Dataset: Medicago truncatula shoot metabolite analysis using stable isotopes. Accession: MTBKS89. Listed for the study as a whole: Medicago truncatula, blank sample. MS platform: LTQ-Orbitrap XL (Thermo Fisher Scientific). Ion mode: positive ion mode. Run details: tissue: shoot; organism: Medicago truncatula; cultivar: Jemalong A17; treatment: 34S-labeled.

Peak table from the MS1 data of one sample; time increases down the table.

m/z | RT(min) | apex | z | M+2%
591.498 | 48.27 | 2.4e6 | 1 | 8
284.295 | 48.27 | 1.8e6 | 1 | 2
938.589 | 48.27 | 8.4e5 | 1 | -
753.551 | 48.27 | 7.1e5 | 1 | 12
937.585 | 48.39 | 1.6e6 | - | -
784.476 | 48.42 | 7.1e5 | 1 | 11
310.310 | 48.82 | 1.6e6 | 1 | 2
686.520 | 48.92 | 1.5e6 | 1 | 10
409.274 | 49.20 | 7.0e5 | 1 | 4
615.498 | 49.29 | 1.9e6 | 1 | -
794.577 | 49.36 | 3.1e6 | 1 | 13
799.533 | 49.36 | 1.7e6 | 1 | 13
716.522 | 50.15 | 1.1e6 | 1 | -
608.295 | 50.46 | 3.8e6 | - | -
607.291 | 50.55 | 9.7e6 | - | -
609.298 | 50.55 | 7.9e5 | 1 | -
778.546 | 51.31 | 7.8e5 | 1 | -
280.263 | 51.34 | 6.2e6 | 1 | 2
732.562 | 51.34 | 2.6e6 | 1 | 11
716.567 | 51.59 | 6.9e5 | 1 | 9
829.507 | 51.86 | 1.1e6 | 1 | 14
732.562 | 52.73 | 4.0e6 | 1 | 11
754.544 | 52.73 | 7.2e5 | 1 | 11
961.586 | 53.16 | 8.9e5 | 1 | 16
956.630 | 53.16 | 8.9e5 | 1 | 19
599.409 | 53.19 | 2.0e6 | 1 | 9
639.402 | 53.19 | 8.4e5 | 1 | 9
282.222 | 53.22 | 2.4e6 | 1 | 2
798.520 | 53.77 | 1.2e6 | 1 | 5
792.562 | 53.83 | 4.6e6 | 1 | 14
613.482 | 53.86 | 1.8e6 | 1 | 10
797.517 | 54.26 | 2.4e6 | - | -
811.496 | 54.87 | 8.4e5 | 1 | 14
282.279 | 55.00 | 1.1e7 | 1 | 2
628.195 | 55.21 | 8.2e5 | 1 | 28
568.427 | 56.32 | 1.2e6 | 1 | 9
551.425 | 56.32 | 1.1e6 | 1 | 10
585.430 | 56.32 | 8.0e5 | 1 | 9
567.420 | 56.32 | 7.9e5 | - | -
885.552 | 56.62 | 1.1e6 | 1 | 18
796.593 | 56.74 | 8.4e5 | 1 | 14
801.548 | 56.82 | 9.9e5 | 1 | -
569.298 | 56.89 | 1.3e6 | - | -
